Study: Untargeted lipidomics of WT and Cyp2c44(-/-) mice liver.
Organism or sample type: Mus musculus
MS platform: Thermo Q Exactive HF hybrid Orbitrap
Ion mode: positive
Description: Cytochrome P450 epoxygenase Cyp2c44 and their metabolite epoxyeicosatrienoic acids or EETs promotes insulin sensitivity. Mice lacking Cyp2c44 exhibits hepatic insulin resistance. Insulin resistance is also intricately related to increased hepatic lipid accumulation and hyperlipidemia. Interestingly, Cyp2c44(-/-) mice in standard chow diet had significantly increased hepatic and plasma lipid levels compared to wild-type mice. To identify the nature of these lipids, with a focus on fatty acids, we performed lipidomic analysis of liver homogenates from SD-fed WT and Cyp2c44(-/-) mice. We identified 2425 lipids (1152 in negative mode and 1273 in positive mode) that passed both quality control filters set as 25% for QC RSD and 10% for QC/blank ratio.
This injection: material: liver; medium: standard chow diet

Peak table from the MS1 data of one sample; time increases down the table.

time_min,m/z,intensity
1.49,269.1381,8.2e6
1.49,213.1119,7.4e6
1.49,276.1441,6.9e6
1.49,350.2172,4.8e6
1.49,337.1622,4.4e6
1.49,355.1737,3.6e6
1.49,338.2171,3.5e6
1.49,348.1653,3.3e6
1.49,344.1695,3.1e6
1.49,329.1583,2.7e6
1.49,327.1420,2.6e6
1.49,365.1570,2.6e6
1.49,409.1831,2.5e6
1.49,383.1676,2.3e6
1.49,306.1544,2.2e6
1.49,413.2157,2.0e6
1.49,397.1618,1.9e6
1.49,439.1932,1.8e6
1.49,264.1441,1.8e6
1.49,315.1435,1.7e6
1.49,307.1151,1.6e6
1.49,218.1387,1.5e6
1.49,413.1782,1.5e6
1.49,304.1391,1.3e6
1.49,271.1166,1.3e6
1.49,294.1911,1.2e6
1.49,541.2612,1.2e6
1.49,244.1180,1.2e6
1.49,323.0892,1.2e6
1.49,451.1932,1.1e6
1.49,305.1355,1.1e6
1.49,333.1908,1.1e6
1.49,469.2035,1.1e6
1.49,275.1491,1.0e6
1.49,259.1177,9.9e5
1.49,341.0999,9.6e5
1.49,359.1694,9.5e5
1.51,320.1704,8.7e6
1.51,257.1382,6.7e6
1.51,315.1801,5.7e6
